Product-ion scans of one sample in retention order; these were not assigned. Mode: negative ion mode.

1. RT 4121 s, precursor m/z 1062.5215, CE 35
1044.3748 100
308.0284 36
1026.5688 25
1000.4392 15
1015.9615 14
1008.7476 8
1018.4138 6
998.3202 6
727.1110 6
871.3375 4

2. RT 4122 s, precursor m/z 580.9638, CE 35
381.0703 100
331.0192 85
537.3469 73
280.9869 44
534.7042 42
533.8178 41
318.9866 38
563.4344 37
562.3323 36
545.4185 32

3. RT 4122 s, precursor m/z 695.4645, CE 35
279.2710 100
415.3281 83
433.2213 43
631.0648 27
651.1555 14
677.3616 10
652.8652 5
648.9815 4
441.2383 3
635.3524 3

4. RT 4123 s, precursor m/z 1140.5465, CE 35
867.4203 100
1122.3732 88
1011.4937 43
1096.3108 12
1047.1733 10
954.6200 5
993.4650 4
687.6664 3
707.3853 3
1123.6383 2

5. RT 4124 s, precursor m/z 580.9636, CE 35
380.9114 100
280.9637 81
537.3804 68
330.9854 58
534.6776 35
431.2526 29
268.9301 27
318.9474 27
536.3867 26
544.2632 21

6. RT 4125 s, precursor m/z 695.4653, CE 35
279.1494 100
415.1949 93
631.0897 45
433.2949 39
651.0988 15
659.0459 9
277.3446 7
677.4177 6
652.5438 4
634.4979 4

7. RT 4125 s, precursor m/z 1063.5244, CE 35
1019.4299 100
1045.4514 87
1001.5447 74
1027.0045 33
983.5065 21
308.2586 20
1016.9324 18
1033.8650 17
934.3878 14
376.1191 12

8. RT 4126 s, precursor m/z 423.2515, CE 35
255.2818 100

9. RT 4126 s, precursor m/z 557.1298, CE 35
513.2000 100
471.0751 5
512.2960 3
521.1675 2
535.0787 2
539.2084 2
459.0527 2
534.3271 2
381.1791 2
520.3150 2

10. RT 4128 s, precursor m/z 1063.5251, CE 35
1045.3630 100
1019.3691 67
308.0951 40
1001.2363 39
984.2605 20
1027.8007 19
933.3662 16
988.4845 12
1009.2799 11
679.2296 11

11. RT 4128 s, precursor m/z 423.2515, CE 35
167.1253 100
379.2505 70
387.2314 38
405.2013 36
185.0060 27
323.1589 27
343.3127 25
361.3387 24
376.9648 19
331.9467 18

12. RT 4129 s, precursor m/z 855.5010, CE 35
575.3055 100
577.4292 71
811.5255 30
277.3114 27
832.7679 18
415.2179 15
413.3246 14
809.5440 13
241.0312 12
818.9391 12

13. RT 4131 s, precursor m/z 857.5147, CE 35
577.3116 100
415.3558 62
595.3372 49
579.2368 18
723.4337 16
398.9243 16
770.3819 15
839.3613 14
835.3913 14
413.3344 13

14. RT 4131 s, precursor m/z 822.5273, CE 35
762.4453 100
778.2938 8
805.2285 5
273.6940 3
786.3588 3
804.4887 2
518.0770 1
653.1103 1
684.9470 1
491.7282 1

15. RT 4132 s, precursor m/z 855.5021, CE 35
575.3354 100
577.2112 41
413.3765 34
297.0900 32
415.3116 22
276.8438 21
846.1894 18
593.1537 16
811.1513 15
691.2396 13

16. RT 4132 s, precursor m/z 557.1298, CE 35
513.2027 100
511.3068 8
302.2172 3
397.3429 3
483.0514 3
493.0344 2
349.1053 2
539.4759 2
538.7928 2
469.0647 2

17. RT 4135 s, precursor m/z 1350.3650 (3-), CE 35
1329.7903 100
1323.1331 44
1333.5717 27
1322.3693 21
1554.1577 13
1251.2422 10
1174.1042 7
910.2819 6
669.1321 4

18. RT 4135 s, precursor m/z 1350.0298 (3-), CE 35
1329.5103 100
1320.1080 44
1305.9556 30
1814.8121 28
797.6393 23
1313.9083 14
1195.1235 12
1326.4781 11
1170.7401 10

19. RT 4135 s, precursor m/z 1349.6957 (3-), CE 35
1319.3827 100
825.3593 73
1313.0381 71
1322.1312 69
1320.2843 65
817.6826 58
1567.2450 56
1328.5364 32

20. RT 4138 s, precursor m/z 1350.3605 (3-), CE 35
1329.7965 100
1323.7236 73
1312.3984 68
1183.9763 51
1639.8079 44
1319.5271 38
1400.8582 35
1327.0122 30
1332.8352 30
1109.6322 27

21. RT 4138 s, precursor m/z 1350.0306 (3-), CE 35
1327.7440 100
1329.2141 82
1324.5553 77
1326.9773 46
587.2226 39
1233.4167 33
1332.8506 33
1314.3916 28
1305.2471 26
1004.2021 26

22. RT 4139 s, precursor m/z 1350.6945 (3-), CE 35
1976.0214 100
1333.4968 96
1330.0439 45
1220.3459 14
1318.6614 12

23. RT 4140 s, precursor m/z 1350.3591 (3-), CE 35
1329.9775 100
1325.4507 58
1335.8591 57
1324.0405 51
1294.9998 44
1322.5690 43
1331.5361 39
698.3354 36
1319.8287 30
1618.1627 24

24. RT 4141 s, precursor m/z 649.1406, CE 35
605.2362 100
572.3600 2
591.5670 2
313.0513 2
606.1956 2
631.3553 2
629.8431 2
585.1848 2
602.7113 1
544.5837 1

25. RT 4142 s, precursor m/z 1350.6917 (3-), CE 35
1326.2385 100
1330.0071 85
1759.1536 75
1334.0060 54
744.0999 51
1320.9902 38
1325.3328 16
1313.6129 12

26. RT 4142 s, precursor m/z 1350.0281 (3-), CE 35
1310.4009 100
1323.3278 31
1305.1470 22
1076.1111 13
1318.5847 9
1165.9314 8

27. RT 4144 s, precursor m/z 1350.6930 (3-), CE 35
1325.8984 100
1336.2971 98
1320.1312 87
1321.5652 77
1091.3484 67
1315.3135 39
600.4523 31
1306.7598 29
1759.2430 29
1185.4513 26

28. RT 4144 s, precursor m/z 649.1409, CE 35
605.3333 100
397.1347 7
603.1870 5
630.6686 3
602.2377 3
415.3152 3
606.3204 2
631.5593 2
568.8043 2
470.3670 2

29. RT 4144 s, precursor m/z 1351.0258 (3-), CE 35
1321.9265 100
1336.3136 18
1090.7290 18
1332.4641 13
476.7471 10
1311.1464 10
1288.3369 10
1798.0300 9
1284.0752 9
1239.5958 8

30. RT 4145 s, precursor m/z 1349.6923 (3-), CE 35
1310.1246 100
1322.8074 98
1148.1688 52
1326.8356 45
1730.3344 40
1333.0474 37
1329.3030 17
1231.3203 14
1319.4487 12
1287.5013 11

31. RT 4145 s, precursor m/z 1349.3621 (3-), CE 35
1321.2491 100
1322.0266 55
1326.5016 41
1314.4121 23
1727.7155 22
908.3960 20
1330.5935 20
1320.3904 18
1309.2771 13
1227.3768 9

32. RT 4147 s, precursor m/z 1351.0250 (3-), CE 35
1233.9038 100
1330.4678 66
1711.0972 57
1335.6990 52
1586.3385 45
1742.6862 26
1309.3374 20
1306.7021 15
1219.3223 13
587.4310 12

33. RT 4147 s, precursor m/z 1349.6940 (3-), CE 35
1322.7567 100
1321.5208 71
1324.6909 67
1299.5913 59
1305.3877 54
1326.1553 53
1330.0988 46
1329.0417 29
553.0979 28
951.4536 27

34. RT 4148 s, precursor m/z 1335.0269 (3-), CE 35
1309.7086 100
1305.0314 31
1319.5801 18
1295.0337 16
1299.8553 13
1314.1033 10
1299.1975 8
1313.4987 7
1303.6665 6
1284.9172 5

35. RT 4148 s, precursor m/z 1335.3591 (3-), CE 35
1310.0679 100
1305.3029 33
1319.7898 23
1299.6550 15
1314.4827 15
1295.2831 14
1300.4370 7
1313.6527 5
1304.1079 5
1285.6567 4

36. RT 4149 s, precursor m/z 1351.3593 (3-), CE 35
1326.8553 100
1324.6057 81
1306.3867 63
1321.9463 44
1330.2083 41
1336.4507 40
1309.6121 20
1188.2826 14
1332.8354 11
1273.3219 10

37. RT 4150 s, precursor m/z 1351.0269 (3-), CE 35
1317.7405 100
1321.9536 92
1335.5079 74
1275.8760 64
1324.0208 63
1319.6638 59
1306.8309 44
1311.3191 41
795.5446 40
376.3785 26

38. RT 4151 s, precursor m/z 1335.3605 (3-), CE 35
1309.9675 100
1305.5930 24
1319.7053 19
1300.0627 18
1295.4611 17
1314.5408 9
1313.8804 8
1304.7902 8
1304.0098 7
1285.3226 6

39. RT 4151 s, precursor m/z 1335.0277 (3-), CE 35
1309.7239 100
1319.5920 23
1304.7579 21
1299.8447 16
1313.9902 16
1305.3729 15
1294.8147 12
1295.4292 7
1285.0291 7
1303.5315 7

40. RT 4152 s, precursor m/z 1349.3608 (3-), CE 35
1321.2140 100
1321.9376 72
1326.0565 35
1319.3330 25
1306.9481 25
1308.9934 24
1326.6921 23
1323.6003 22
1330.4102 22
1093.8254 8

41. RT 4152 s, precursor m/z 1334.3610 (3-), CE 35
1309.1423 100
1304.5596 25
1299.1301 20
1319.1099 13
1294.4406 11
1313.1719 10
1303.4380 8
1313.8771 6
1318.3767 4
1284.6982 3

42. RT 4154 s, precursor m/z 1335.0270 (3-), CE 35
1309.6818 100
1305.2223 20
1319.5244 16
1313.9449 13
1299.4568 11
1295.2188 10
1300.1628 6
1303.6934 5
1304.5295 5
1284.8203 5

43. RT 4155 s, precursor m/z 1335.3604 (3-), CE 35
1310.0515 100
1319.9264 24
1305.0364 19
1295.3379 18
1299.6543 16
1314.4277 13
1305.7234 11
1309.3394 8
1313.7599 7
1304.1155 7

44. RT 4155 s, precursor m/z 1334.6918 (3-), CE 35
1309.4767 100
1304.8494 33
1294.7019 17
1299.7078 16
1319.1094 13
1314.3010 12
1303.7330 10
1308.8494 10
1313.3616 9
1319.8040 9

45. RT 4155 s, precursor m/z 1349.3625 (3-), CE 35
1311.5000 100
1313.7229 83
1321.2588 79
1309.1536 54
1321.9373 51
1186.1343 35
1304.7145 30
1305.5488 23
1325.9220 21
1779.8206 20

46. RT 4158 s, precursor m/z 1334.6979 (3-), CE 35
1309.4829 100
1299.4093 25
1304.8623 23
1314.0503 13
1319.1228 12
1294.9246 11
1303.7876 9
1319.7555 8
1284.6631 5
1308.6884 4

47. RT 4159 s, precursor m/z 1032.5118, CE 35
308.0954 100
290.1918 22
1014.3889 21
970.0641 10
908.7977 7
968.9065 6
985.9657 6
867.6055 5
944.3853 5
701.9589 5

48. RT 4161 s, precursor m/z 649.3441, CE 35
605.1472 100
397.2214 63
415.1431 30
235.0734 3
305.2040 3
253.1290 2
631.3835 1
630.5236 1
595.4292 1
287.1953 1

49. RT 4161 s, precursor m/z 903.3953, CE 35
823.3526 100
736.2247 14
867.3326 11
825.4042 6
504.3838 3
816.3797 3
824.5262 1

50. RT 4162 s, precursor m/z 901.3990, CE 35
823.4175 100
821.4204 93
736.3441 15
867.4149 15
734.4313 10
865.4157 9
770.4308 3
504.1610 3
857.2808 2
855.0748 2

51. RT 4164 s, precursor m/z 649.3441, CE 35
605.2210 100
397.1953 50
415.2649 21
253.0911 4
251.2570 4
595.4217 3
235.0628 2
305.0892 1

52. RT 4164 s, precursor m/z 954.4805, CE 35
867.4799 100
936.4105 75
849.4470 61
327.2975 29
910.4601 16
545.2538 12
823.3600 10
563.4135 8
893.4604 7
589.3509 6

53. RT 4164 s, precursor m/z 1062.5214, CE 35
1044.5344 100
308.0893 76
1000.4247 73
982.4646 21
1026.4490 20
933.3459 19
376.0725 12
1041.7827 11
753.5472 10
1025.4271 9

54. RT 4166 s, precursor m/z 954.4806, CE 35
867.3964 100
936.3833 79
849.3631 66
327.2048 39
910.4816 27
545.2498 18
866.7147 17
823.3575 9
589.3399 8
310.2656 8

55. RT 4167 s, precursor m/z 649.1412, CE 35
605.2073 100
397.1874 50
415.2358 23
251.2297 4
253.2108 3
235.0902 3
588.0046 2
606.2640 2
595.2328 2
267.8134 1

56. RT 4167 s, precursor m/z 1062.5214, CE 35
308.0278 100
1044.3026 87
1000.4126 75
306.1364 20
933.4823 19
1026.5813 19
1043.6245 18
1008.3215 11
667.2338 10
788.9279 10

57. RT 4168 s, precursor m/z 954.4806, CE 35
868.5216 100
937.4304 74
850.5129 55
327.2016 32
911.3596 24
545.3142 17
867.5111 15
936.4704 15
849.3958 15
328.2773 11

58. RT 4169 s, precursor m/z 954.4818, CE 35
867.3087 100
936.4090 71
849.5142 59
327.2519 34
910.5156 23
935.7050 17
545.1523 15
823.5930 9
848.4918 9
893.5378 8

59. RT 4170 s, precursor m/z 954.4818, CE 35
868.4249 100
937.4592 64
850.4874 60
327.1941 34
911.5859 19
867.3989 18
910.8978 18
936.8462 16
328.2604 13
545.2248 12

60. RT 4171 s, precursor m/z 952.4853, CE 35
865.4147 100
934.3109 80
847.5323 60
325.1132 36
908.4229 27
543.3858 19
821.4314 9
561.3441 8
587.2843 6
891.3780 6

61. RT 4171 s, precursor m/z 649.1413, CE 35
605.1601 100
397.2156 19
415.2472 15
631.2817 4
605.8019 3
595.5428 2
545.8159 2
594.8406 2
235.1904 2
519.0063 1

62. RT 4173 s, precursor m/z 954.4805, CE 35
868.4814 100
850.4159 69
937.4490 69
327.2354 38
867.6801 36
936.5591 35
911.3331 26
849.5753 24
328.2739 18
824.5141 16

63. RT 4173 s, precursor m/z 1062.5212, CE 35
308.2242 100
1044.4221 81
1000.3428 55
981.9406 19
1026.3806 18
1008.3477 12
999.3978 9
933.5692 8
884.5797 7
518.7168 6

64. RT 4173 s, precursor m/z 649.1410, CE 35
605.2101 100
397.2367 18
415.0773 10
595.3408 8
391.0374 2
631.0920 2
588.3815 2
613.2191 2
606.2805 1
603.4405 1

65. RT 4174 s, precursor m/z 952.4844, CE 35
865.4494 100
934.4109 83
847.4138 78
325.2592 41
908.3724 28
543.2936 21
308.1648 12
561.3210 9
821.1516 8
587.3734 7

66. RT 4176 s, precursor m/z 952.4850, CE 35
865.4225 100
847.4310 83
934.4562 69
325.2203 37
908.3353 22
561.3320 17
543.3564 15
587.2458 11
821.4349 10
804.1673 10

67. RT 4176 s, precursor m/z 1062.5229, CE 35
1045.1638 100
308.1317 69
1001.6425 63
1000.9347 51
1027.2502 37
898.5278 29
1018.1798 27
1016.7046 21
897.7402 15
934.5886 14

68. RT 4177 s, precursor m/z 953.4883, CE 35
935.4375 100
866.5458 78
848.4374 58
325.1665 44
865.9227 26
909.4374 15
544.3380 12
934.6626 11
822.4683 11
326.2502 11

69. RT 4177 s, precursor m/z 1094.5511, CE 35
1007.4226 100
989.4454 80
1076.6294 66
1075.9736 33
327.1762 21
963.4993 18
1050.7058 17
1049.9219 15
707.2900 14
1033.5386 13

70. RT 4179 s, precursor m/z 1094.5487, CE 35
1007.4534 100
1076.5387 99
989.4307 81
1050.6106 25
963.4628 15
1075.7214 13
707.4719 13
327.3037 12
1033.4319 10
1006.7051 8

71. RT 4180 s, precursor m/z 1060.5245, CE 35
1042.2341 100
998.3298 76
306.1515 61
1013.6682 40
973.7343 40
1024.5791 24
1006.3621 23
1014.6846 19
1042.8473 17
751.5711 13

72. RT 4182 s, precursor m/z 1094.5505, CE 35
1076.4370 100
1007.4125 84
989.4602 69
327.1986 17
1050.4565 13
1033.4357 10
707.2924 9
708.4485 9
963.7563 6
751.4970 6

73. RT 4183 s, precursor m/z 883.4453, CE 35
796.3797 100
564.2405 11
651.3620 11
865.4321 7
328.2264 4
546.3564 3
778.5794 3
353.2547 2
633.3425 2
721.2992 1

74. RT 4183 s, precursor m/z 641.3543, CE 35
623.4348 100
545.1087 5
210.9462 4
609.3566 4
387.2476 3
595.3736 3
565.2236 2
447.1100 2
405.4316 2
483.2166 1

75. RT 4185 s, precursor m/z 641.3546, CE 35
623.3619 100
597.2234 5
211.2422 4
387.3558 2
447.1837 2
545.1598 1
605.4954 1
479.2907 1
577.0887 1

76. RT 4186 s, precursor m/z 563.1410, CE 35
269.1216 100
431.2169 21
443.3323 4
311.1591 3
413.2234 2
371.1473 1
517.0880 1

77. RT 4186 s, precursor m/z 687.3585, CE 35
280.1775 100
279.2444 95
655.3972 67
668.8536 53
643.7519 47
554.3574 46
256.2727 40
651.5065 32
619.7280 28
669.7585 27

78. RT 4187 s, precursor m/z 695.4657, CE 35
279.2878 100
415.2753 74
631.1002 31
433.2892 29
648.6616 12
649.3317 10
501.1022 9
651.0712 5
277.2574 4
635.6623 4

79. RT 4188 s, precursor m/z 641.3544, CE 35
623.3159 100
387.4644 4
609.3411 3
597.4197 3
211.2352 3
447.2651 2
405.4976 2
565.2010 2
595.5045 2
605.3340 1

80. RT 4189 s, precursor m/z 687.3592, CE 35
641.2756 100
655.2289 87
669.3878 64
643.0381 63
663.8996 47
605.3505 42
281.1908 36
670.3257 36
504.9822 32
256.2180 31

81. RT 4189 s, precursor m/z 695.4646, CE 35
415.2451 100
433.2875 64
631.1189 41
651.3045 24
635.3365 6
649.2767 6
501.2209 6
612.0768 4
472.5311 4
277.3267 3

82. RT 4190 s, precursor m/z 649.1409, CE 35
606.2516 100
604.5342 31
614.2413 29
631.2966 18
595.3323 17
613.1050 16
596.4019 12
447.4952 7
429.2515 7
603.1848 7

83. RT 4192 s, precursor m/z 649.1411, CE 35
606.3218 100
595.4460 43
605.6735 20
603.8503 18
614.2041 13
596.4563 10
632.3563 9
538.1088 7
565.2472 7
617.4545 7

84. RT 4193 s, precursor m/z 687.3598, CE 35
279.3475 100
668.8998 64
671.1053 49
642.9225 36
406.4998 28
669.7941 27
672.3787 26
454.3568 24
331.2746 23
638.8485 22

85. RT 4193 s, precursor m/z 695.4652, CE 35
279.2471 100
415.2667 68
433.2543 25
630.8865 25
649.2053 16
651.1276 10
676.8776 3
677.5566 3
601.4118 3
653.7321 3

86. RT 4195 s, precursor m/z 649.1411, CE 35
605.1568 100
595.2726 18
613.0554 13
607.1466 3
560.2392 2
397.2853 2
588.6414 2
630.4496 2
503.7098 2
313.1855 1

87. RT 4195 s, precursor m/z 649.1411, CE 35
606.3667 100
595.3714 39
614.2797 33
613.1917 28
604.5751 21
596.3405 15
407.3401 9
514.1283 6
487.2117 5
258.0649 5

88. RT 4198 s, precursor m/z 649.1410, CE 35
605.2075 100
595.4017 20
613.1779 8
631.0779 3
578.2663 3
602.3602 2
603.3632 2
587.4890 2
582.2250 2
605.8589 2

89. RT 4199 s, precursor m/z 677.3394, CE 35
623.3498 100
659.3409 60
633.3030 49
613.2642 27
631.3932 27
641.3788 18
536.9827 17
630.3255 14
609.1319 14
311.0805 13

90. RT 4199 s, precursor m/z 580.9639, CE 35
280.9989 100
331.0948 86
381.1134 54
537.0234 41
332.3295 32
563.5129 31
319.1171 31
518.1337 24
534.9423 23
523.5937 21

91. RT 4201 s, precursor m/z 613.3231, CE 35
595.3897 100
211.2059 5
359.2704 4
447.1835 4
569.3222 2
429.3151 2
401.2565 1
377.3255 1

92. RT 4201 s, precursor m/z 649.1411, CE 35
605.1842 100
595.3844 22
613.1590 7
588.3721 6
629.1258 3
359.2443 3
631.1699 3
602.6686 2
603.6350 1
563.3345 1

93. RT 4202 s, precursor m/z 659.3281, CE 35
641.2607 100
627.3256 80
613.3901 61
595.4107 40
615.3969 38
583.4549 29
628.3129 29
591.2975 24
639.6196 24
557.1525 23

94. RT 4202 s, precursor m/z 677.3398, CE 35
623.3187 100
659.4743 79
633.2773 73
612.9877 62
609.2643 58
627.0586 52
563.3015 48
585.2865 43
631.8669 43
641.4263 43

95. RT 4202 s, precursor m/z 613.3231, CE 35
597.2543 100
469.2880 13
471.0577 9
571.1542 8
427.0996 5
453.1143 4
212.2546 4
598.2224 3
557.4493 3
359.4299 2

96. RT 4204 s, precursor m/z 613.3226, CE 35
595.3867 100
447.2767 4
211.0736 4
569.3323 3
359.2866 3
377.2259 2
429.2649 2
183.1529 1
419.2420 1

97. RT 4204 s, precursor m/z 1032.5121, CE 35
308.1465 100
563.2228 80
970.6346 33
1014.3064 22
290.0120 17
927.6440 15
701.7239 10
545.4044 8
305.8432 7
634.2759 7

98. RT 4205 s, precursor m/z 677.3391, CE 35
631.4240 100
659.5219 53
655.0374 44
623.2892 43
658.4788 40
641.1703 36
591.1683 29
632.0275 29
605.3389 29
612.7173 28

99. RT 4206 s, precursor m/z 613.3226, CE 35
597.3124 100
571.3704 8
471.2203 7
469.0632 6
427.2874 3
543.2283 3
307.0429 3
513.0406 2
509.1812 2
569.2659 2

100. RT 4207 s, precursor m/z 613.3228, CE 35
595.3353 100
211.2057 5
359.3217 4
569.3187 4
447.2720 3
429.2201 2
183.0947 2
419.2562 1
377.2694 1
401.2708 1

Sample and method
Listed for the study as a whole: Petroselinum crispum, blank sample
Acquired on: LTQ-FT (Thermo Fisher Scientific)
Sample: cultivar: Paramount; treatment: greenhouse grown, 34S labeled; organism: Petroselinum crispum
Project: LC-MS analysis of parsley
Repository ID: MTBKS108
